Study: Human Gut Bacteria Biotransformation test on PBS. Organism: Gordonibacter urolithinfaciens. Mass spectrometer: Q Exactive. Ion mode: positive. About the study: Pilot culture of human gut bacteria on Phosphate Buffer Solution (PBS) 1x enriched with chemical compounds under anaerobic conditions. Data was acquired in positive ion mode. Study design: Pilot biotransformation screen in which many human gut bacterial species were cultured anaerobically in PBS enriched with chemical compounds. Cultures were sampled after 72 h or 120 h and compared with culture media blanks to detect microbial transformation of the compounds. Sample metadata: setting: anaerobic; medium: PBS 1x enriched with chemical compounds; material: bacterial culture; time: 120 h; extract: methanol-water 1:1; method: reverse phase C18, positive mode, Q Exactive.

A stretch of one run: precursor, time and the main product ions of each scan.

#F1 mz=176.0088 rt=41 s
116.0054 = 1.00
107.0001 = 0.41
146.0070 = 0.11
125.0108 = 0.10
137.0019 = 0.06
97.9946 = 0.05
150.9512 = 0.03

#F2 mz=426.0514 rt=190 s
343.9983 = 1.00
246.9930 = 0.88
237.9560 = 0.27
223.9767 = 0.18
265.0035 = 0.11
241.9877 = 0.10
385.0254 = 0.10
403.0376 = 0.08
314.9959 = 0.07
316.0033 = 0.06

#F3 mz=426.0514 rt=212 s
343.9982 = 1.00
246.9931 = 0.86
237.9560 = 0.30
223.9769 = 0.27
265.0032 = 0.11
241.9872 = 0.09
403.0352 = 0.08
385.0257 = 0.08
314.9953 = 0.07
316.0031 = 0.07

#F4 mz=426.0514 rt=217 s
343.9981 = 1.00
246.9929 = 0.80
237.9561 = 0.31
223.9769 = 0.24
385.0252 = 0.12
241.9870 = 0.11
403.0362 = 0.09
265.0037 = 0.08
314.9954 = 0.06
194.9740 = 0.05

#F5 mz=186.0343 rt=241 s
163.0183 = 1.00
181.0290 = 0.47
121.0077 = 0.11
139.0182 = 0.07
115.1230 = 0.04

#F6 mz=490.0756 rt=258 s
382.0359 = 1.00
400.0467 = 0.77
332.0200 = 0.19
213.0898 = 0.18
185.0943 = 0.15
353.0335 = 0.09
327.0304 = 0.08
184.0887 = 0.08
284.0238 = 0.07
215.8926 = 0.06

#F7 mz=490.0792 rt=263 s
382.0366 = 1.00
400.0463 = 0.61
332.0213 = 0.19
213.0897 = 0.18
185.0955 = 0.11
158.0845 = 0.10
353.0336 = 0.10
327.0312 = 0.09
350.0310 = 0.08
284.0260 = 0.07

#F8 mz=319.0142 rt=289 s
147.0442 = 1.00
190.9790 = 0.88
295.9975 = 0.78
277.9874 = 0.67
146.0365 = 0.63
233.9973 = 0.36
118.0416 = 0.30
206.0031 = 0.26
55.9349 = 0.25
208.9896 = 0.20

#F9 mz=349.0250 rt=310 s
307.9981 = 1.00
146.0364 = 0.28
268.9748 = 0.27
292.9747 = 0.20
250.9643 = 0.19
220.9901 = 0.16
177.0546 = 0.14
148.0525 = 0.12
310.9864 = 0.11
147.0445 = 0.06

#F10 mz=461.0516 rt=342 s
299.0200 = 1.00
253.0144 = 0.83
461.0513 = 0.29
163.0388 = 0.11
70.0651 = 0.04
77.9098 = 0.04
381.6530 = 0.04
457.4324 = 0.04
123.0706 = 0.04
432.2420 = 0.04

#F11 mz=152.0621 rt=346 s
152.0623 = 1.00
88.0044 = 0.30
97.0097 = 0.11
115.9642 = 0.08
138.9803 = 0.03
111.0203 = 0.03
133.9751 = 0.03
78.9989 = 0.03
100.0141 = 0.02
123.0440 = 0.02

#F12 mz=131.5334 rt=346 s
88.0044 = 1.00
97.0096 = 0.44
115.9641 = 0.24
113.9637 = 0.06
87.0043 = 0.06
78.9990 = 0.04
116.9720 = 0.03

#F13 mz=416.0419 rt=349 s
357.0286 = 1.00
416.0421 = 0.35
374.0312 = 0.33
313.0388 = 0.18
288.0316 = 0.12
332.0213 = 0.08
315.0178 = 0.06
191.9719 = 0.06
132.9585 = 0.05
262.0284 = 0.04

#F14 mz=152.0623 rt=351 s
88.0044 = 1.00
152.0624 = 0.96
97.0096 = 0.39
115.9641 = 0.28
133.9749 = 0.15
138.9800 = 0.12
111.0204 = 0.10
100.0142 = 0.08
78.9992 = 0.06

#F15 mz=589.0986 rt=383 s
123.0442 = 1.00
437.0508 = 0.46
297.0382 = 0.39
153.0181 = 0.36
391.0453 = 0.26
427.0669 = 0.22
325.0725 = 0.20
409.0556 = 0.20
135.0441 = 0.15
163.0392 = 0.14

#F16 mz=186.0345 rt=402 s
163.0184 = 1.00
181.0289 = 0.49
121.0078 = 0.11
139.0188 = 0.07
98.0968 = 0.07
186.0351 = 0.07
72.0814 = 0.05
115.1236 = 0.04
100.1123 = 0.03
70.0657 = 0.03

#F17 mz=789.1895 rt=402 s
287.0553 = 1.00
299.0555 = 0.48
195.0291 = 0.16
481.0765 = 0.09
85.0287 = 0.08
589.0972 = 0.05
704.3185 = 0.04
779.7488 = 0.04
554.8435 = 0.04

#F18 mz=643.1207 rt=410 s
287.0552 = 1.00
299.0555 = 0.65
163.0390 = 0.46
195.0285 = 0.14
505.1503 = 0.05
481.0762 = 0.05
145.0288 = 0.04
463.1349 = 0.03

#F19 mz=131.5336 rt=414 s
88.0044 = 1.00
97.0097 = 0.40
115.9642 = 0.25
87.0042 = 0.05
113.9639 = 0.05
116.9720 = 0.04
78.9992 = 0.03

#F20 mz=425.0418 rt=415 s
384.0167 = 1.00
361.0010 = 0.72
379.0110 = 0.55
342.9890 = 0.51
402.0269 = 0.24
324.9785 = 0.16
333.0064 = 0.13
314.9944 = 0.11
287.0009 = 0.06
378.0060 = 0.05

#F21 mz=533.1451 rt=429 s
375.0868 = 1.00
203.0339 = 0.42
347.0919 = 0.23
137.0596 = 0.11
319.0982 = 0.11
332.0683 = 0.09
360.0621 = 0.07
533.1428 = 0.07
315.0661 = 0.06
298.0626 = 0.06

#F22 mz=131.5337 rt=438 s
88.0044 = 1.00
97.0097 = 0.41
115.9642 = 0.26
78.9992 = 0.05
87.0040 = 0.05
113.9638 = 0.05
116.9724 = 0.03

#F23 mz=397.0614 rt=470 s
236.9848 = 1.00
120.0572 = 0.35
233.9976 = 0.33
254.9959 = 0.17
314.0233 = 0.15
192.9953 = 0.12
356.0352 = 0.10
236.9606 = 0.05
220.9895 = 0.05
252.0085 = 0.05

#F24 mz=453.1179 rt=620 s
315.0503 = 1.00
107.0493 = 0.54
453.1169 = 0.13
305.0659 = 0.08
421.0939 = 0.08
327.0521 = 0.06
347.0792 = 0.04
273.0396 = 0.03
297.0409 = 0.03

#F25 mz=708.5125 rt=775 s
495.2664 = 1.00
439.2026 = 0.64
551.3275 = 0.43
607.3899 = 0.39
383.1415 = 0.31
57.0705 = 0.27
663.4508 = 0.18
327.0793 = 0.18
485.0604 = 0.06
355.3150 = 0.06

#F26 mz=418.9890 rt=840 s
104.9924 = 1.00
186.9956 = 0.67
172.9802 = 0.14
268.9985 = 0.13
254.9833 = 0.11
90.9768 = 0.09

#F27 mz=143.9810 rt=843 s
120.9650 = 1.00
102.9544 = 0.19
79.0181 = 0.17
61.9283 = 0.13
143.9808 = 0.11
70.0129 = 0.07
88.0234 = 0.06
130.9604 = 0.03

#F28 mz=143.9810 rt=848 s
79.0181 = 1.00
70.0129 = 0.46
88.0233 = 0.30
56.9653 = 0.13
91.0279 = 0.13
120.9650 = 0.12
80.0161 = 0.09
61.0077 = 0.04
71.0108 = 0.04
82.0226 = 0.04

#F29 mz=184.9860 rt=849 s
120.9650 = 1.00
143.9811 = 0.49
117.9799 = 0.20
102.9544 = 0.19
114.9564 = 0.14
116.9721 = 0.11
102.9683 = 0.10
115.9642 = 0.09
161.9699 = 0.06
138.9897 = 0.06

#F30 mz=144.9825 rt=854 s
121.9662 = 1.00
81.0145 = 0.36
103.9557 = 0.26
62.9295 = 0.16
72.0093 = 0.14
90.0197 = 0.13
100.1121 = 0.10
144.9823 = 0.10
122.0193 = 0.04
60.9582 = 0.04

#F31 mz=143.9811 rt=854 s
79.0181 = 1.00
70.0130 = 0.43
88.0233 = 0.30
56.9653 = 0.13
91.0280 = 0.12
80.0161 = 0.09
120.9650 = 0.06
121.0077 = 0.04
61.0078 = 0.04
71.0109 = 0.03

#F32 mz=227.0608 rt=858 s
163.0183 = 1.00
181.0289 = 0.42
186.0343 = 0.31
145.0076 = 0.04

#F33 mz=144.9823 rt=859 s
121.9663 = 1.00
81.0146 = 0.32
103.9557 = 0.27
62.9295 = 0.14
72.0094 = 0.13
90.0197 = 0.12
100.1122 = 0.10
144.9824 = 0.09
122.0192 = 0.06
